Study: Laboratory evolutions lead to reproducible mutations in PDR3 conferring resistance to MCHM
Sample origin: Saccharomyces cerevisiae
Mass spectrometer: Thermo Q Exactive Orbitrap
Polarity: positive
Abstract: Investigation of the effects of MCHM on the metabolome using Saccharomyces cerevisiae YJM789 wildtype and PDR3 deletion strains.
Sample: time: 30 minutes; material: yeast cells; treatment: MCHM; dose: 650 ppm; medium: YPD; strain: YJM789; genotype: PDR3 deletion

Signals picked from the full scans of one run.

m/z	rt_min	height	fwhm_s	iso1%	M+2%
231.171	1.40	2.1e7	3	11	3
215.139	1.40	6.1e6	3	10	-
152.057	1.41	1.0e7	3	-	-
262.098	1.43	4.1e6	3	-	-
144.066	1.43	3.1e6	6	-	-
114.067	1.44	4.4e8	4	0	-
227.125	1.44	1.3e8	3	8	-
115.070	1.44	1.9e7	4	-	-
138.055	1.44	8.1e6	3	-	-
115.064	1.44	5.1e6	4	-	-
351.176	1.44	3.6e6	4	24	-
131.050	1.44	3.5e6	4	-	-
228.122	1.44	3.2e6	3	-	-
132.102	1.45	2.2e9	4	0	-
166.086	1.45	1.1e9	4	10	-
120.081	1.45	1.8e8	4	8	-
133.105	1.45	1.5e8	4	3	-
217.155	1.45	1.2e7	3	12	-
64.017	1.45	1.1e7	5	-	-
136.048	1.45	9.9e6	3	4	-
103.055	1.45	5.0e6	4	-	-
167.084	1.45	4.5e6	3	-	-
118.066	1.45	3.9e6	4	-	-
149.060	1.45	3.9e6	4	-	-
190.086	1.45	3.3e6	4	-	-
86.097	1.47	1.4e8	2	6	-
162.113	1.47	7.2e7	3	7	-
173.129	1.47	1.4e7	4	8	-
205.097	1.48	1.4e8	3	11	-
229.155	1.48	7.2e7	3	11	-
188.071	1.48	4.6e7	3	12	-
167.093	1.48	8.0e6	5	9	-
302.208	1.48	3.4e6	3	-	-
152.022	1.49	2.4e7	3	-	-
79.990	1.49	2.2e7	2	-	-
203.139	1.49	1.9e7	3	-	-
156.042	1.49	1.3e7	4	-	-
263.139	1.49	3.7e6	3	-	-
72.082	1.51	1.4e7	2	-	-
230.114	1.51	7.1e6	3	-	-
213.124	1.51	5.1e6	3	-	-
81.989	1.51	3.5e6	2	-	-
116.071	1.52	4.0e8	3	6	-
150.059	1.52	1.7e8	3	5	5
79.990	1.52	8.2e7	4	-	-
72.082	1.52	8.0e7	3	5	-
133.032	1.52	2.0e7	3	6	4
70.066	1.52	1.9e7	3	5	-
158.093	1.52	1.2e7	3	-	-
146.093	1.52	8.5e6	3	6	13
225.970	1.52	7.6e6	3	-	-
191.983	1.52	5.4e6	2	-	-
104.053	1.52	3.0e6	3	-	-
176.092	1.52	2.7e6	3	-	-
118.087	1.54	8.4e8	3	6	-
122.925	1.54	2.6e7	3	-	-
162.076	1.54	1.5e7	3	6	-
215.139	1.54	7.8e6	3	10	-
193.998	1.54	6.5e6	3	-	-
159.113	1.54	6.2e6	3	-	-
132.113	1.54	4.5e6	3	-	-
187.108	1.54	3.8e6	3	-	-
119.084	1.54	3.3e6	3	-	-
221.092	1.54	3.0e6	4	12	-
83.061	1.55	7.9e7	5	-	-
79.990	1.55	7.8e7	4	3	10
130.087	1.55	2.2e7	3	-	-
124.923	1.55	4.3e6	4	-	-
111.045	1.55	3.1e6	2	-	-
150.078	1.56	9.6e6	3	-	-
223.108	1.56	8.5e6	2	10	-
274.176	1.56	4.7e6	3	-	-
60.056	1.56	3.5e6	3	-	-
189.124	1.58	9.4e7	3	9	-
290.847	1.58	1.9e7	6	4	29
206.886	1.58	1.6e7	6	2	23
265.035	1.58	1.3e7	3	8	14
348.997	1.58	5.4e6	3	-	-
143.118	1.58	3.8e6	2	-	-
374.809	1.58	3.4e6	6	5	35
458.770	1.58	2.9e6	6	8	45
79.990	1.59	9.1e7	6	2	9
132.077	1.59	5.7e6	2	-	-
182.081	1.62	1.4e8	3	10	-
104.071	1.62	2.0e7	4	4	-
257.993	1.62	1.6e7	3	10	14
165.055	1.62	1.3e7	3	9	-
136.076	1.62	1.2e7	3	8	-
270.193	1.62	7.1e6	4	13	-
129.066	1.62	3.6e6	3	-	-
123.044	1.62	3.3e6	3	-	-
233.150	1.63	6.2e6	6	12	-
83.061	1.64	9.5e7	5	0	-
175.108	1.64	9.2e7	3	8	-
61.040	1.64	2.1e7	10	-	-
129.103	1.64	7.4e6	3	-	-
173.092	1.64	7.3e6	2	-	-
260.161	1.64	6.9e6	4	11	-
251.020	1.64	5.9e6	3	-	-
272.161	1.64	5.8e6	3	13	-
242.187	1.64	5.5e6	3	14	-
90.055	1.64	5.1e6	3	-	-
84.064	1.64	4.4e6	15	-	-
539.319	1.64	4.1e6	3	27	-
132.066	1.66	3.8e7	2	6	-
261.145	1.66	1.1e7	4	12	-
219.134	1.66	1.0e7	4	10	-
247.129	1.66	8.6e6	7	11	-
114.055	1.66	5.8e6	3	-	-
131.118	1.66	5.3e6	3	-	-
145.109	1.67	1.6e7	3	-	-
304.177	1.67	3.4e6	3	-	-
217.119	1.67	3.3e6	2	-	-
90.056	1.68	7.4e8	3	0	-
91.059	1.68	2.7e7	3	1	-
64.017	1.68	2.3e7	2	-	-
131.082	1.68	1.3e7	3	6	-
187.108	1.68	6.2e6	5	8	-
213.077	1.68	5.3e6	2	-	-
213.124	1.68	3.1e6	3	13	-
235.119	1.70	1.7e7	4	11	-
256.177	1.70	1.7e7	5	11	-
304.151	1.70	4.0e6	3	15	-
64.017	1.71	1.7e8	4	2	-
105.043	1.71	7.0e7	2	5	-
269.994	1.71	6.5e6	3	-	-
257.101	1.71	6.0e6	3	10	-
90.977	1.72	1.6e7	4	1	-
226.952	1.72	1.5e7	4	3	1
343.198	1.72	6.4e6	3	15	-
246.145	1.72	6.2e6	6	10	-
132.003	1.72	3.9e6	5	-	-
294.939	1.72	2.9e6	4	-	-
64.017	1.74	1.5e8	3	3	-
254.161	1.74	1.1e8	4	12	-
217.130	1.74	4.4e6	4	9	-
276.144	1.74	2.8e6	4	11	-
161.092	1.75	6.2e6	3	-	-
239.103	1.75	6.1e6	3	-	-
317.182	1.75	3.9e6	3	-	-
318.166	1.75	3.3e6	3	-	-
309.130	1.75	3.2e6	3	-	-
226.155	1.76	3.9e7	3	11	-
173.092	1.76	1.8e7	3	-	-
162.076	1.76	1.1e7	3	-	-
164.030	1.76	7.6e6	2	-	-
211.106	1.76	6.7e6	2	-	-
205.119	1.76	6.3e6	4	9	-
233.113	1.76	6.1e6	4	11	-
228.171	1.76	4.8e6	3	-	-
232.129	1.76	4.5e6	2	-	-
260.161	1.76	3.1e6	3	-	-
84.045	1.76	3.0e6	4	-	-
115.087	1.78	7.7e7	3	6	-
192.025	1.78	2.1e7	3	5	-
189.124	1.78	1.4e7	5	8	-
361.060	1.78	5.0e6	2	-	-
70.066	1.78	3.6e6	4	-	-
120.066	1.79	2.9e8	4	0	1
76.040	1.79	1.4e8	3	2	-
74.061	1.79	1.6e7	4	4	-
121.069	1.79	1.3e7	4	15	-
117.066	1.79	5.8e6	4	-	-
203.103	1.79	4.5e6	4	-	-
148.061	1.80	1.5e9	5	0	1
147.077	1.80	2.2e8	3	6	1
130.050	1.80	2.2e8	5	5	-
149.064	1.80	8.4e7	5	2	1
102.056	1.80	3.1e7	4	4	-
84.045	1.80	2.3e7	4	5	-
171.077	1.80	1.3e7	5	8	-
56.050	1.80	3.4e6	5	-	-
129.066	1.80	3.2e6	4	-	-
131.034	1.80	2.9e6	5	-	-
175.108	1.82	6.8e6	5	10	-
191.103	1.82	6.2e6	3	-	-
74.024	1.82	4.4e6	2	-	-
276.156	1.82	3.8e6	7	-	-
83.061	1.83	1.0e8	12	-	-
255.098	1.83	4.9e7	3	12	-
90.056	1.83	2.3e7	9	-	-
123.056	1.83	1.8e7	3	7	-
118.087	1.83	8.4e6	12	-	-
132.102	1.83	8.3e6	15	-	-
199.108	1.83	3.3e6	2	-	-
261.108	1.83	3.0e6	3	-	-
134.045	1.84	4.5e8	6	0	1
228.146	1.84	1.2e8	3	10	-
290.135	1.84	4.7e7	3	12	1
135.048	1.84	1.9e7	6	1	-
116.035	1.84	9.6e6	6	5	-
330.073	1.84	8.2e6	3	10	-
320.172	1.84	4.4e6	4	-	-
612.336	1.84	3.8e6	3	38	-
614.351	1.84	3.6e6	3	-	-
157.061	1.84	3.6e6	6	-	-
175.072	1.84	3.0e6	5	-	-
312.117	1.84	2.9e6	3	-	-
308.091	1.86	1.9e8	3	10	4
88.040	1.86	1.7e7	7	3	-
